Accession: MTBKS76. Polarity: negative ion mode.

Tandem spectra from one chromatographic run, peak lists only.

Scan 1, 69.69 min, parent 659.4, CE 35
589.8:4 590.9:3 592.0:3 599.3:100 600.4:36 613.1:4 639.4:6 641.2:6 642.2:3

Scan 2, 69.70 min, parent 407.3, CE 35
389.3:100 390.2:43

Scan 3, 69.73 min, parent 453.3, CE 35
407.2:100 408.2:15 434.9:8

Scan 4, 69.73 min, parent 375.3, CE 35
280.9:3 286.8:5 306.0:7 307.1:5 328.6:27 329.7:18 330.7:100 331.8:20 333.0:9 354.7:3 356.3:6 357.2:12 359.0:14

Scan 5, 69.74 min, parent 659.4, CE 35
589.9:5 590.8:3 591.9:3 599.3:100 600.3:36 613.1:5 639.4:4 640.2:3 641.1:6

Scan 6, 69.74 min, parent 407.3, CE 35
389.2:100 390.2:43

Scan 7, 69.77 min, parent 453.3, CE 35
407.2:100 408.2:15 434.9:8

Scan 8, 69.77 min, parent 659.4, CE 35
403.1:3 589.9:4 590.9:3 591.8:5 599.3:100 600.3:34 613.1:3 639.2:6 640.4:5 641.3:6

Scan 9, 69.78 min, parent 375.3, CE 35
280.7:6 285.1:3 305.2:5 306.0:8 306.9:18 311.2:4 328.8:24 330.1:47 330.8:100 331.9:28 332.8:4 355.2:5 356.1:10 357.1:5 358.1:8 359.2:5

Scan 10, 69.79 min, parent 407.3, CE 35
389.2:100 390.2:42

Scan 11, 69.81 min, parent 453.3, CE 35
407.2:100 408.2:16 434.9:7

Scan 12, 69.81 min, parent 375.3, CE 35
290.8:8 305.9:4 306.9:4 307.9:8 311.0:4 328.9:25 329.8:27 330.7:100 331.8:23 332.7:21 336.1:3 347.3:4 355.2:4 356.3:22 357.0:6 358.2:10 359.3:5 375.2:5

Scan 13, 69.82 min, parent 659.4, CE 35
589.8:4 590.7:4 591.8:3 599.3:100 600.3:33 613.5:3 639.2:5 641.2:5 642.3:3

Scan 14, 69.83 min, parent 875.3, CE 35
625.8:6 668.2:13 710.0:22 727.8:100 827.1:4 828.7:83

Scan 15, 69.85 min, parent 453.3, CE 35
407.2:100 408.2:16 435.1:7

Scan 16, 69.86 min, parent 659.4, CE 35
589.9:6 590.8:3 591.9:4 599.3:100 600.3:32 613.1:6 639.2:5 641.2:4

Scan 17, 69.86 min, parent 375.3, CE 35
173.3:3 291.0:4 305.9:8 307.0:9 316.3:6 328.9:15 329.9:31 330.7:100 331.8:19 332.8:6 355.1:4 356.3:16 357.2:8 358.1:8 359.2:3 375.3:6

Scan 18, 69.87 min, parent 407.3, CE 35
389.2:100 390.2:43

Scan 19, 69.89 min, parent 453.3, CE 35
407.2:100 408.2:16 434.9:6

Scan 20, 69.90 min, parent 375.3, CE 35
282.7:7 288.5:7 303.0:4 305.9:7 306.8:15 308.0:7 320.4:3 328.9:36 330.0:33 330.7:100 331.8:22 332.7:6 356.2:15 357.0:11 372.1:4 373.3:5 375.5:5

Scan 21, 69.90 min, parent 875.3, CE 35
625.7:5 668.2:9 710.0:27 727.3:13 727.9:100 805.2:3 806.3:3 827.1:3 828.8:99

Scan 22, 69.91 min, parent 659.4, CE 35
402.9:3 589.9:4 590.9:3 592.0:4 599.3:100 600.4:30 613.1:4 639.2:5 641.2:7

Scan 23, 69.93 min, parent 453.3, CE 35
407.2:100 408.2:21 434.9:7

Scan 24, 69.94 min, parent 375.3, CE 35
221.1:4 238.6:4 280.7:3 306.0:14 307.0:12 319.0:4 328.8:29 329.7:21 330.8:100 331.9:12 332.8:4 356.3:16 357.2:13 358.1:7 375.2:5

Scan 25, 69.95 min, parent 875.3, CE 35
625.7:5 668.1:11 710.0:27 727.9:100 828.6:83

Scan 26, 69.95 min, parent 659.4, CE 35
590.0:4 590.9:3 599.3:100 600.3:32 613.2:4 639.2:6 640.3:4 641.3:5

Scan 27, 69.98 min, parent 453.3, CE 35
407.2:100 408.2:14 434.9:8

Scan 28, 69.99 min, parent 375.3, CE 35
218.8:3 286.8:4 306.1:6 306.9:10 311.2:8 316.9:4 328.8:31 329.8:17 330.7:100 331.7:20 332.4:5 356.0:17 357.2:8 358.1:5 359.2:8

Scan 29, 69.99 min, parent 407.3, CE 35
389.3:100 390.2:38

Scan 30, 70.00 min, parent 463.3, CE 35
209.0:14 404.9:15 445.2:49 446.3:19 447.2:100 448.2:37 449.2:11 463.4:5

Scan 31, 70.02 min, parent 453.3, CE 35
407.2:100 408.2:17 434.9:8

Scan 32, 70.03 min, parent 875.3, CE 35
625.8:4 668.1:12 710.0:21 727.8:100 828.6:80

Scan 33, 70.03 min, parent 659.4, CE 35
589.9:5 590.9:3 599.3:100 600.4:30 613.0:4 613.7:4 639.1:6 640.2:3 641.2:6

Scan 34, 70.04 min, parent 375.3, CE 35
289.7:3 305.9:3 307.1:12 311.4:4 326.3:3 328.8:35 330.0:31 330.8:100 332.0:10 332.8:4 341.3:3 355.2:5 356.4:23 357.2:4 358.1:11 359.2:12 373.8:10 375.1:4

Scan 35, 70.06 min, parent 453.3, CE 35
407.2:100 408.2:18 434.9:7

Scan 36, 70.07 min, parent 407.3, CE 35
389.2:100 390.2:42

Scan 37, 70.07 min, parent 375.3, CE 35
259.9:4 280.7:4 306.0:8 307.0:9 307.9:5 311.3:5 328.1:5 328.9:20 329.9:31 330.8:100 331.8:24 332.8:4 355.1:5 356.1:7 357.0:6 358.1:11 359.2:11 375.3:4

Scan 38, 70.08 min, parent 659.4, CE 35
589.8:4 590.8:5 591.9:4 599.3:100 600.4:26 613.0:5 639.3:6 640.5:5 641.3:5

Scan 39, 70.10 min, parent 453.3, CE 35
407.2:100 408.2:16 434.9:7

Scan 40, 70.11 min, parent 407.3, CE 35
389.3:100 390.2:41

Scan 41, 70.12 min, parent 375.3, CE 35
238.9:10 288.9:4 305.3:4 306.0:3 307.1:11 318.1:3 318.9:5 328.5:20 329.7:37 330.7:100 331.9:12 332.9:8 339.3:7 356.3:14 357.2:21 358.6:3 375.4:3

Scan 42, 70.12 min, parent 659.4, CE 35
589.9:8 590.9:3 592.0:3 599.2:100 600.3:37 611.8:3 613.2:5 639.1:5 641.2:6 642.2:3

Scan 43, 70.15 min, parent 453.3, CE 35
407.3:100 408.2:15 435.0:6

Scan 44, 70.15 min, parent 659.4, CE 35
402.9:3 589.8:5 590.8:4 591.9:5 599.3:100 600.3:34 611.7:3 613.1:7 639.4:6 640.3:4 641.3:6 642.3:4

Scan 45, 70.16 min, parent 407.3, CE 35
389.3:100 390.2:44

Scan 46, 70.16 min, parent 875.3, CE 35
625.8:7 668.1:9 710.0:27 727.8:95 828.7:100

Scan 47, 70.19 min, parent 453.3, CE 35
407.2:100 408.2:16 434.9:8

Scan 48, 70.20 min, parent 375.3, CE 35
306.1:10 306.9:13 308.0:5 328.6:28 329.8:31 330.7:100 331.8:18 332.9:8 355.0:4 356.1:18 357.9:9 359.1:5 375.1:4

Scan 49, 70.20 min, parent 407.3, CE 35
389.2:100 390.2:41

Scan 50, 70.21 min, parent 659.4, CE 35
589.9:6 590.8:4 591.9:3 599.3:100 600.3:32 611.9:3 613.0:5 639.2:5 640.2:4 641.2:5

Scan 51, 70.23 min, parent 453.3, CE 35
407.2:100 408.2:16 434.9:7

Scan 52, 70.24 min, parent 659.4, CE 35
589.9:6 592.0:4 599.3:100 600.3:36 613.0:5 614.1:4 639.2:6 640.2:4 641.2:7

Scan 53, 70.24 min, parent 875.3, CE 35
625.7:4 668.1:11 710.0:27 727.8:100 827.1:6 828.7:97

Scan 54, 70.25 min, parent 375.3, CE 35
239.0:4 249.0:3 286.5:3 306.0:5 306.8:4 328.8:27 329.7:32 330.7:100 331.7:27 332.9:5 355.1:4 356.0:6 357.1:18 359.0:8

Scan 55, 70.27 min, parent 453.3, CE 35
407.2:100 408.3:16 435.0:8

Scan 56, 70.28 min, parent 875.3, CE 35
625.9:6 668.1:9 710.1:24 727.2:14 727.8:100 827.5:6 828.8:98

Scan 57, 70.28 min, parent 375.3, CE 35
305.9:4 306.9:12 308.1:5 311.5:7 319.0:4 328.8:35 329.9:11 330.8:100 331.8:16 333.0:5 357.2:12 358.1:5 375.4:3

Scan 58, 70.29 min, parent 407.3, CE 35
389.3:100 390.3:42

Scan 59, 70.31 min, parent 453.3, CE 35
407.2:100 408.2:14 434.9:7

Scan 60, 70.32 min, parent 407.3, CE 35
389.2:100 390.2:41

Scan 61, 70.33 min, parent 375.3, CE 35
244.9:6 255.0:4 281.8:4 306.9:12 307.9:4 317.0:7 328.8:32 330.1:30 330.8:100 331.8:10 333.0:5 344.7:5 354.9:8 356.2:17 357.0:9 358.1:4 358.8:5 360.3:4

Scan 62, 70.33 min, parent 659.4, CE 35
589.8:5 590.8:3 591.9:4 599.3:100 600.3:34 612.8:3 639.2:5 640.3:3 641.2:6 642.1:3

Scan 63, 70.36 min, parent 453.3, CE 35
407.2:100 408.3:18 434.8:7

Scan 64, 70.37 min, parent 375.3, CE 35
238.8:4 286.7:7 287.9:3 305.7:5 306.9:12 310.1:3 311.1:6 328.9:26 329.8:27 330.7:100 331.8:22 334.1:4 354.8:5 356.1:16 357.0:10 358.0:6 359.2:3

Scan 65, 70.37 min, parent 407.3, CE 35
389.2:100 390.2:42

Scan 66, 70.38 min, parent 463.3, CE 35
209.0:11 404.9:11 445.2:50 446.3:24 447.3:100 448.2:36 449.2:11 463.3:6

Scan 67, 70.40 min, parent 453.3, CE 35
407.2:100 408.2:14 434.9:6

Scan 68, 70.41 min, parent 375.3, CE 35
232.3:5 295.1:4 306.1:7 307.3:4 328.7:23 329.7:23 330.7:100 331.8:20 333.0:4 355.1:7 356.5:18 357.3:7 358.0:4 359.1:4 375.0:6

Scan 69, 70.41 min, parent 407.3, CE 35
389.2:100 390.2:42

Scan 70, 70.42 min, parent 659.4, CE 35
402.9:4 590.0:7 592.1:3 599.3:100 600.3:31 613.1:6 639.2:4 640.3:5 641.3:6

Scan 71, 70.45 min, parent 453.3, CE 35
407.2:100 408.2:16 434.9:7

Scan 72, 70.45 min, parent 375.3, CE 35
306.0:5 306.9:12 310.1:4 311.2:3 318.8:3 328.7:25 329.8:32 330.8:100 331.8:18 332.9:7 355.2:5 356.3:6 357.1:9 358.5:8 359.3:5

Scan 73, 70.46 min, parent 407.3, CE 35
389.2:100 390.2:43

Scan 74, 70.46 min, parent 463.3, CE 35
208.9:13 404.8:15 445.3:54 446.4:29 447.3:100 448.2:37 449.2:11 463.3:4
